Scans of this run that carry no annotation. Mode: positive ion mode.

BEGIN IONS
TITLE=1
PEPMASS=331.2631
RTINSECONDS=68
331.2598 100
149.0224 73
314.1461 72
91.0553 54
92.0579 28
150.0262 28
205.0842 20
206.0897 18
295.2295 15
277.2108 12
203.1783 11
131.0842 9
133.1002 6
278.2221 6
END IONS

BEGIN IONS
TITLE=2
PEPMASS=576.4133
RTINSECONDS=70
576.4079 100
559.3781 36
184.0720 12
518.3259 8
104.1082 7
559.2612 7
447.2702 6
279.1622 6
133.0845 5
321.2409 5
516.2983 5
277.2107 5
233.1956 5
281.1604 4
END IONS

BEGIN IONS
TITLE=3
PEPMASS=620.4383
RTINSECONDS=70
620.4330 100
558.2871 29
603.4047 22
277.2170 9
502.2624 7
603.4418 5
133.0855 4
558.3229 4
104.1059 3
516.3041 3
494.3319 3
184.0745 3
539.3914 3
274.2731 2
END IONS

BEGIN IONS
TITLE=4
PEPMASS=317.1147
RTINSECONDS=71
317.1145 100
300.2631 73
256.9632 58
282.2444 29
264.2409 25
246.2370 17
196.9153 13
196.9481 13
282.2639 11
299.2526 7
67.0566 7
137.1296 7
214.9500 6
149.1304 5
END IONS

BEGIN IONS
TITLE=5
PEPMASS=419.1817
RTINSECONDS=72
419.1794 100
341.1873 13
149.0242 8
247.1352 4
222.1533 3
402.3589 2
250.1328 1
159.1168 1
134.0666 1
127.1477 1
END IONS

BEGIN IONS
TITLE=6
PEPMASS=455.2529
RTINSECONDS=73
455.2531 100
59.0628 39
119.1001 7
149.0240 5
119.0839 4
104.1070 4
198.2218 2
END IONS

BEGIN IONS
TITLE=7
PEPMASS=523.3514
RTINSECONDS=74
523.3463 100
184.0725 17
186.0776 12
185.0753 12
505.3409 6
450.1546 6
187.0822 3
394.0877 2
127.0035 2
104.1108 1
449.1516 1
86.0936 1
338.2815 1
125.0076 1
END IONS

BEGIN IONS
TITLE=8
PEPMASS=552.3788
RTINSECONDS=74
494.3220 100
184.0731 14
476.3115 6
274.2690 5
104.1085 4
END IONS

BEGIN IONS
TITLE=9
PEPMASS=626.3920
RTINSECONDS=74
568.3381 100
626.3862 12
184.0738 9
550.3253 5
104.1082 4
END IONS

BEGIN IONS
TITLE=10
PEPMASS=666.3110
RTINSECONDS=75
666.3088 100
606.2871 44
367.1916 11
550.2626 8
184.0724 5
550.2426 5
520.3409 4
503.1786 4
547.2158 4
104.1075 3
367.2110 3
503.2068 2
END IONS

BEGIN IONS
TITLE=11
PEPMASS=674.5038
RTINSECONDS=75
674.5009 100
657.3166 33
614.2781 11
601.2613 10
657.4796 7
503.2943 6
503.3207 3
177.1101 3
133.0858 3
503.2848 3
287.2577 2
601.2905 2
600.2907 2
601.2361 2
END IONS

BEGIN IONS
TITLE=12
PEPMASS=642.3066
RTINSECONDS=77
642.3056 100
582.2859 33
526.2601 11
343.1930 9
479.1832 6
523.2086 4
104.1084 4
463.1911 3
625.2950 2
544.3376 2
467.1925 1
530.7381 1
236.9855 1
END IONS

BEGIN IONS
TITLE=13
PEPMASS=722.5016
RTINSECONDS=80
722.5040 100
705.4739 14
184.0730 4
558.2884 3
291.2315 3
133.0844 2
686.3995 1
335.2605 1
579.3416 1
542.3165 1
177.1126 1
662.3696 1
526.3282 1
247.2081 1
END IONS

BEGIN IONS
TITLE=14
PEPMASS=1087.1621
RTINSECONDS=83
1087.1578 100
544.3396 38
542.3217 7
520.3397 6
568.3419 6
543.3256 4
1085.6438 4
1083.5894 3
184.0708 3
104.1081 3
567.3267 2
526.3228 2
647.4322 2
1084.1897 2
END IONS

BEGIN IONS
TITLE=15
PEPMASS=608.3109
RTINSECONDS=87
608.3085 100
549.2352 17
521.3420 12
449.1436 5
520.3434 3
104.1082 3
591.2856 3
546.2830 2
184.0695 2
393.0844 2
369.2147 1
573.4509 1
591.4590 1
86.0974 1
END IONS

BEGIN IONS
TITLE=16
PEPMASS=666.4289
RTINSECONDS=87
666.4266 100
184.0728 18
515.3126 12
527.3116 7
520.3386 3
606.3060 3
552.3181 2
496.3423 1
313.2777 1
648.3981 1
664.2836 1
534.2809 1
606.2667 1
240.0936 1
END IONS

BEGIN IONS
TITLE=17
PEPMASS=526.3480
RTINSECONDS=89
526.3452 100
467.2737 55
327.2059 15
184.0686 8
423.2367 5
518.3259 4
491.3279 4
429.3151 4
343.2824 3
337.2685 3
104.1096 3
133.0866 3
89.0622 3
295.1963 2
END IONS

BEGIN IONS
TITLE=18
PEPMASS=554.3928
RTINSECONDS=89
496.3393 100
184.0727 37
554.3893 13
478.3289 4
END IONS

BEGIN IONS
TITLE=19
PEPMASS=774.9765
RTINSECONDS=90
774.9777 100
527.3087 17
496.3424 10
184.0716 9
515.3074 8
518.3183 7
104.1065 6
536.2844 3
535.2651 3
497.3497 3
534.2877 3
534.3170 3
535.3076 2
494.7407 2
END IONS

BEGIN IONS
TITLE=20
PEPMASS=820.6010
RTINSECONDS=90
820.5972 100
518.3196 36
635.3834 7
496.3362 5
459.2469 2
184.0767 2
635.4122 2
542.3268 2
133.0826 1
591.3693 1
END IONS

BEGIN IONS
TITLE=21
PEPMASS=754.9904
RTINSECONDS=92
518.3207 100
496.3411 91
754.9910 90
459.2472 23
184.0733 12
478.3273 10
104.1083 8
END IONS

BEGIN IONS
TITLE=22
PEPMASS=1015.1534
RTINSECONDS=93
991.6676 100
496.3413 95
1015.1671 69
519.3269 68
518.3227 60
459.2560 33
520.3326 25
460.2441 15
478.3268 7
478.3398 7
184.0745 7
104.1073 6
520.3608 4
1011.4073 4
END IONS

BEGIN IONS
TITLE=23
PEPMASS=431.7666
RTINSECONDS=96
367.1950 100
431.7687 93
184.0732 33
295.1923 15
104.1058 10
313.2034 7
162.9458 5
112.9891 4
192.9576 4
419.2698 4
104.1207 3
240.1060 3
124.9990 3
END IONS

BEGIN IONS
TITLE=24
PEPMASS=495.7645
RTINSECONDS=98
184.0737 100
478.3291 42
104.1082 22
313.2733 8
125.0000 8
86.0976 5
419.2557 3
END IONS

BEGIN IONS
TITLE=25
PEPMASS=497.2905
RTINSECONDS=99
184.0732 100
479.3324 92
185.0763 57
104.1078 34
105.1109 15
314.2773 15
125.0001 13
495.7518 11
86.0979 8
420.2589 6
258.1102 6
313.2738 5
166.0629 4
END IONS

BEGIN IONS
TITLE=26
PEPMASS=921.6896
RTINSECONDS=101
921.6918 100
426.3589 39
496.3407 5
918.7345 2
862.5494 2
497.3372 2
184.0732 1
903.5330 1
END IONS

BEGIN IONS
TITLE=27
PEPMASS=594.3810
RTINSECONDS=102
594.3745 100
184.0728 36
534.2853 20
478.2596 13
104.1073 8
431.1850 6
475.2126 6
419.1873 6
162.9465 4
449.1983 4
482.7393 2
535.2365 2
496.3368 2
592.4100 1
END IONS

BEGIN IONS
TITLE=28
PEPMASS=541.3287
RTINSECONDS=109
541.3292 100
504.3432 16
104.1074 8
457.2018 5
511.7941 5
321.2124 3
339.2890 3
475.2132 3
504.2802 2
184.0726 2
240.0999 1
162.9445 1
496.3339 1
445.2010 1
END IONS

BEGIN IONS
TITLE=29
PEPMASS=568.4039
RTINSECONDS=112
510.3544 100
184.0721 21
568.4086 11
492.3445 9
END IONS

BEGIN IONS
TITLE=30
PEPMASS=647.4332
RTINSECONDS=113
184.0728 100
343.1942 64
185.0768 15
464.3069 11
588.2952 9
587.2964 7
507.3339 7
645.3416 7
462.3274 6
587.3511 5
367.1999 4
361.2033 4
629.4218 3
END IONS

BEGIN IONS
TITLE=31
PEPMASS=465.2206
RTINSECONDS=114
235.1474 100
331.1461 63
237.1637 33
220.1244 32
465.2206 24
281.1081 13
223.1476 13
197.0725 12
119.0851 11
313.1359 9
225.0672 8
299.1183 6
167.0613 6
131.0847 4
END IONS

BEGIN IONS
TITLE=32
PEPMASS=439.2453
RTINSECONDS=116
319.1963 100
337.2052 25
379.2176 25
439.2460 11
END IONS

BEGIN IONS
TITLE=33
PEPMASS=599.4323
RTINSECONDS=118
319.1945 100
599.4313 63
512.3631 40
337.2056 26
184.0734 16
219.1719 14
511.3620 13
526.2889 13
470.2304 12
510.3586 10
435.1715 7
459.2606 6
529.3270 6
581.3827 5
END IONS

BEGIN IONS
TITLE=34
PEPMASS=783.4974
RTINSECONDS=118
783.5052 100
510.3540 24
184.0721 20
747.4455 20
511.3705 17
766.4954 15
529.3297 13
502.3259 13
723.2261 12
723.3950 9
104.1072 8
532.3458 8
721.4642 7
505.3390 6
END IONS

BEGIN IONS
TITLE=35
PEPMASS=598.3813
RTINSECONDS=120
598.3871 100
511.3597 49
184.0728 18
510.3569 14
580.3776 6
104.1066 4
435.2511 3
493.3484 2
567.3029 2
538.3476 2
185.0762 1
END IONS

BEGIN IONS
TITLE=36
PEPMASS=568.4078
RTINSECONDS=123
510.3548 100
568.4055 11
184.0731 11
492.3446 5
END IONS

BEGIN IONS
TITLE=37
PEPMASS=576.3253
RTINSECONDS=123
576.3229 100
88.1133 34
531.2723 12
119.0849 4
520.3375 4
516.3648 3
263.1273 2
397.2008 2
433.1532 1
411.1779 1
END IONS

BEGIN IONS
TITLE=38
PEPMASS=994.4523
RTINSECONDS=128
433.1535 100
489.2155 69
994.4534 40
506.2419 28
977.4255 28
865.3016 25
377.0907 16
921.3639 14
END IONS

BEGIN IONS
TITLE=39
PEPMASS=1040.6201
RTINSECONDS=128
510.3563 100
509.3787 23
508.3748 18
533.2820 3
END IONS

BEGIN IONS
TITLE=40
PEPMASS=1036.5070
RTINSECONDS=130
531.2753 100
548.3018 47
1036.5114 28
397.2023 6
119.0857 4
547.2708 3
END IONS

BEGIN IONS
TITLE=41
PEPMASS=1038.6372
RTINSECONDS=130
508.3771 100
532.2776 46
533.2815 36
1038.6434 22
531.2750 21
549.3029 20
550.3080 17
548.2993 9
END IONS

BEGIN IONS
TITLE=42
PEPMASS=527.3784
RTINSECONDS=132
527.3812 100
184.0734 27
186.0779 20
185.0764 17
510.1879 14
187.0820 5
509.3702 4
471.1123 2
454.1291 1
124.9998 1
524.3688 1
510.4061 1
223.0532 1
398.0647 1
END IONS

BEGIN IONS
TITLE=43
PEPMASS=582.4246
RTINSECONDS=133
524.3729 100
184.0739 33
582.4236 10
506.3618 3
END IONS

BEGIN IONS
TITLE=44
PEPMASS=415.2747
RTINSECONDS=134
295.1953 100
313.2058 39
355.2169 23
373.2295 6
331.2162 3
END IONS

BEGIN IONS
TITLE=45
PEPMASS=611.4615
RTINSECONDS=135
524.3702 100
551.4354 41
295.1941 38
184.0730 30
313.2050 19
611.4634 11
569.4470 6
355.2138 4
END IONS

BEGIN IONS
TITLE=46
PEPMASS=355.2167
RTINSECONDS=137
295.1949 100
313.2041 42
355.2132 8
331.2170 4
END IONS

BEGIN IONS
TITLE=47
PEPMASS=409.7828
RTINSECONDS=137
323.2250 100
184.0722 86
149.0227 66
240.1042 61
341.2334 46
393.2195 44
392.2908 30
282.1691 28
181.0268 22
280.1682 19
180.9593 15
166.0573 14
115.0729 13
104.1074 13
END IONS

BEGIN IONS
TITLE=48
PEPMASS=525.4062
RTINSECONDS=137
184.0737 100
507.3647 58
185.0768 47
104.1083 20
125.0005 9
523.6948 7
342.3089 7
105.1111 6
86.0979 5
448.2897 3
END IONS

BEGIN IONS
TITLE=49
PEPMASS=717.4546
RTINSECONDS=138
503.3134 100
184.0716 95
699.4385 88
504.3224 44
700.5513 37
221.1365 29
543.3478 26
177.1136 26
89.0650 24
416.2654 23
700.5643 22
527.8837 19
133.0846 19
504.2934 15
END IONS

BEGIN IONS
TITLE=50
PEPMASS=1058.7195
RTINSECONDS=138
1058.7233 100
1047.7341 23
524.3733 7
546.3526 3
1048.7448 2
525.3829 1
526.3719 1
506.3632 1
1048.7125 1
184.0730 1
END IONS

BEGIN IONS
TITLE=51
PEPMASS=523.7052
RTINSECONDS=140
184.0738 100
506.3612 40
104.1080 22
341.3062 7
125.0001 6
86.0978 4
END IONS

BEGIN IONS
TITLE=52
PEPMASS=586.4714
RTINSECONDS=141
586.4791 100
373.2333 16
372.2344 11
133.0853 5
371.2297 4
569.4528 4
383.3307 3
89.0602 3
177.1107 2
134.0912 2
178.1152 2
528.3867 1
179.1202 1
555.3427 1
END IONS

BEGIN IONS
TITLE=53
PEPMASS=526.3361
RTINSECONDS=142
184.0739 100
508.3671 79
185.0766 51
186.0780 38
104.1082 28
105.1112 11
524.6840 9
343.3125 7
125.0003 7
86.0982 5
449.2946 4
342.3089 4
106.1129 3
END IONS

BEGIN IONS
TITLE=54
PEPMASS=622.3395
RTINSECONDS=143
622.3391 100
184.0729 17
562.3184 10
506.2900 8
104.1075 4
459.2168 3
503.2449 3
447.2177 3
477.2302 2
162.9473 1
510.7662 1
465.2305 1
524.3701 1
592.3284 1
END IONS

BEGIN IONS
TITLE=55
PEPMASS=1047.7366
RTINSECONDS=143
1047.7297 100
524.3690 21
627.4694 6
506.3597 5
1044.3643 4
184.0733 3
538.3858 2
104.1082 1
522.6895 1
END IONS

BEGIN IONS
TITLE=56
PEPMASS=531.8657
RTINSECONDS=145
472.2981 100
472.3189 31
119.0881 30
104.1138 29
428.2827 15
END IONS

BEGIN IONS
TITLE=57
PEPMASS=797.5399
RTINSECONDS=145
797.5406 100
546.3505 96
524.3716 82
547.3554 37
525.3737 30
487.2801 21
184.0739 9
506.3618 7
104.1076 7
488.2789 6
794.9778 3
END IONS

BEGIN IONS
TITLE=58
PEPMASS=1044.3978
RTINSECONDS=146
524.3614 100
525.3549 64
197.1092 39
525.3727 21
506.3852 21
END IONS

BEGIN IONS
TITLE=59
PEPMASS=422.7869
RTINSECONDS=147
422.7911 100
184.0738 31
323.2272 24
240.1007 21
321.2143 18
192.9560 14
341.2394 14
104.1064 10
296.0584 10
112.9906 8
236.9852 7
322.2092 6
86.0979 5
339.2129 5
END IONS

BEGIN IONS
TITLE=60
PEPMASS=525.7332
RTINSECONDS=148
184.0731 100
507.3635 99
185.0762 52
104.1078 32
342.3087 15
105.1111 13
125.0001 13
523.6924 11
86.0979 8
448.2903 7
258.1100 6
166.0625 4
341.3051 4
END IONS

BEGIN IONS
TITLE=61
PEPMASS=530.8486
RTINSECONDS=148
471.3048 100
341.3055 11
104.1073 11
427.2797 9
472.3092 8
184.0738 8
161.0175 7
347.3170 6
342.3032 4
END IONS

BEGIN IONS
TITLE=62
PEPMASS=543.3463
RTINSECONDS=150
543.3452 100
506.3606 11
104.1083 7
513.8071 6
341.3055 2
459.2173 2
506.2912 2
503.2450 1
162.9478 1
477.2325 1
447.2174 1
240.1000 1
504.7976 1
447.2862 1
END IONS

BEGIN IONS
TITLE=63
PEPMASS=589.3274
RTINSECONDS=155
589.3291 100
59.0622 13
529.2273 6
571.4099 5
219.1722 3
383.3454 1
368.3385 1
133.0607 1
59.0863 1
END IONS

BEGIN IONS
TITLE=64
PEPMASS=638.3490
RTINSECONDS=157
582.2465 100
526.1834 27
581.2423 17
525.1812 10
337.0243 8
393.0862 7
621.3116 6
394.0895 6
470.1194 5
338.0280 4
END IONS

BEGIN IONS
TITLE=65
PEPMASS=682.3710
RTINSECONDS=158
637.3029 100
622.3417 80
581.2450 68
664.4421 19
623.3253 11
664.4150 11
184.0731 11
660.2875 10
680.1765 10
104.1067 9
629.4658 6
665.4255 6
441.3264 5
563.2744 4
END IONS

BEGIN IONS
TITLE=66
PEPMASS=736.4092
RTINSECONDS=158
736.4094 100
100.1133 11
714.2729 8
184.0739 5
658.4175 4
686.4335 4
701.4521 3
705.7811 3
718.4641 2
676.4181 2
723.2823 1
637.2901 1
637.3152 1
686.4021 1
END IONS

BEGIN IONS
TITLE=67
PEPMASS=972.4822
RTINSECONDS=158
637.3029 100
654.3305 39
581.2409 20
972.4809 19
638.3121 10
525.1776 4
END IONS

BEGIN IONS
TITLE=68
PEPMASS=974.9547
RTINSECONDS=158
637.3036 100
974.9603 71
638.3075 59
659.2860 52
639.3099 42
640.3130 22
654.3302 18
581.2420 17
655.3347 12
582.2469 11
656.3345 9
641.3167 7
583.2460 6
657.3376 6
END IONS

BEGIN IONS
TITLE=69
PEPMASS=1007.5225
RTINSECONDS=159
637.3043 100
724.4093 65
654.3324 22
581.2426 13
1007.5220 10
638.3099 7
354.3365 6
947.5125 5
88.1129 5
725.4130 4
END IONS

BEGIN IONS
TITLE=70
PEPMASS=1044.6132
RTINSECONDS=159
637.3055 100
654.3309 41
1044.6039 23
408.3685 22
391.3426 11
581.2423 11
391.2850 6
974.9337 6
195.1233 5
984.5242 4
END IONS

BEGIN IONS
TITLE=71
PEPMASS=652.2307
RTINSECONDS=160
635.2902 100
184.0738 58
579.2365 6
579.2194 3
END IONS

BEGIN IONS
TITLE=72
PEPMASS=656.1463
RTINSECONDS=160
639.3106 100
583.2493 34
582.2473 15
638.3088 13
527.1872 8
526.1841 5
END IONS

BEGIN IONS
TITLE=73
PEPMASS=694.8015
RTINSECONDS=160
694.8033 100
637.3048 94
581.2416 52
686.2933 47
656.2764 31
579.5344 27
583.2505 23
59.0640 12
665.2870 12
527.1926 11
525.1769 10
638.3074 10
184.0735 9
582.2411 9
END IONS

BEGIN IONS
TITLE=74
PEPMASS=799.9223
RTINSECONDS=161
799.9193 100
637.3040 61
791.4037 51
581.2400 33
525.1781 17
656.2792 17
665.2966 15
740.2530 14
392.2876 13
391.3407 11
408.3639 11
391.2865 9
638.3078 8
409.3713 7
END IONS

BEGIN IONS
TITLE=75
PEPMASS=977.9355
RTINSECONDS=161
977.9381 100
659.2896 100
660.2938 44
664.4146 28
637.3125 10
659.7765 7
638.3051 6
665.4118 6
637.2812 5
END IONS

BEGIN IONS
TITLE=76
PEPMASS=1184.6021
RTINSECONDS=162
531.2755 100
1184.5995 47
637.3055 13
548.2999 9
397.2023 5
654.3321 5
END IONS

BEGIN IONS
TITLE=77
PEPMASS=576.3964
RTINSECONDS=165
576.4009 100
531.2733 31
184.0734 12
119.0860 9
558.3925 6
397.2026 4
517.2709 3
104.1081 3
263.1317 3
133.0649 3
411.1837 2
559.2560 1
393.3407 1
END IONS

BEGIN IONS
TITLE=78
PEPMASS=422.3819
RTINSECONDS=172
319.2845 100
405.3614 48
151.0994 25
369.2693 17
387.3050 14
89.0617 9
387.3292 8
149.0203 8
294.0229 6
257.2487 5
133.0840 5
251.0396 5
405.2773 5
195.1216 5
END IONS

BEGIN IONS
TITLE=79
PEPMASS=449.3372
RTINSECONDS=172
449.3365 100
59.0629 82
184.0742 10
389.3511 2
END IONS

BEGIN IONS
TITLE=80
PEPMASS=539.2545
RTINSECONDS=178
539.2548 100
184.0727 32
159.0805 30
521.3776 24
483.1970 12
175.0157 9
104.1084 8
185.0765 8
231.0804 6
107.0490 5
253.1231 4
131.0847 4
105.1104 4
356.3250 3
END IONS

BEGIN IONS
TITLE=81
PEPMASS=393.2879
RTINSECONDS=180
149.0241 100
150.0266 80
151.0282 59
168.0380 12
167.0336 12
169.0374 12
281.1732 8
57.0722 5
71.0964 5
71.0863 5
113.1275 5
122.0366 4
263.1585 4
288.8853 3
END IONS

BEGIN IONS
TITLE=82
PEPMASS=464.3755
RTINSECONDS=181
429.3226 100
411.3130 49
267.2690 17
127.0388 8
145.0493 6
285.2791 3
END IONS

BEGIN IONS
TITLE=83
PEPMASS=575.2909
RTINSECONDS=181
433.1528 100
575.2911 25
377.0955 21
335.1771 19
279.1157 13
223.0508 6
321.0292 4
413.2628 4
243.1753 3
END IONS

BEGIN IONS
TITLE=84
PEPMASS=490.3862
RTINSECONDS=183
490.3838 100
100.1140 53
455.3369 18
473.1381 12
371.2547 6
361.2021 6
88.1109 5
149.1318 5
83.0869 5
473.1642 2
437.3464 2
299.2503 2
285.2334 2
END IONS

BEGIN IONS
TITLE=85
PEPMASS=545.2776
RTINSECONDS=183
435.1704 100
545.2818 58
229.0020 28
183.0410 15
379.1020 12
425.2563 9
485.2762 7
365.2306 6
165.0274 3
END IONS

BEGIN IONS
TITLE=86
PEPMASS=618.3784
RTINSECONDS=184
618.3768 100
88.1132 29
531.2719 11
391.2774 9
369.3538 9
601.3929 8
119.0879 5
88.0770 4
558.2368 3
558.3935 3
413.2578 2
184.0790 1
411.3248 1
228.1992 1
END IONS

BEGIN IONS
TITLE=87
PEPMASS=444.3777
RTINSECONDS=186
444.3773 100
324.2314 79
59.0619 50
323.2213 37
342.2422 36
427.3026 26
384.2523 21
427.3765 14
342.2302 13
310.2101 12
381.3712 8
435.7648 6
409.3739 3
343.9673 3
END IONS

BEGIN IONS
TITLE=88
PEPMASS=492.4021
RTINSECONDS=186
475.2948 100
363.1725 78
102.1288 64
419.2329 46
307.1109 33
492.4061 28
251.0430 22
313.2746 10
338.3428 9
320.3302 5
410.7501 4
100.1115 3
END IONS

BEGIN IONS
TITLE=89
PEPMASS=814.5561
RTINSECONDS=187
814.5555 100
796.5462 43
778.5385 22
184.0736 16
469.3206 3
470.3206 1
END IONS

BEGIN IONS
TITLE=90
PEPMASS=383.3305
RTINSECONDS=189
323.2260 100
383.3311 89
341.2362 34
END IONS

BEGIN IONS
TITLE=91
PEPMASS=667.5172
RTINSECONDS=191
667.5167 100
323.2261 21
607.4963 19
309.2090 15
341.2350 8
327.2217 6
383.2497 4
625.5021 4
359.2480 1
665.3815 1
665.3616 1
END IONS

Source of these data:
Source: Rattus norvegicus
Method: reversed phase LC-QTOF
Feeding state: Fast
Time: 52 weeks of diet
Genotype: low capacity runner
Treatment: ad libitum feeding
Material: plasma
Title: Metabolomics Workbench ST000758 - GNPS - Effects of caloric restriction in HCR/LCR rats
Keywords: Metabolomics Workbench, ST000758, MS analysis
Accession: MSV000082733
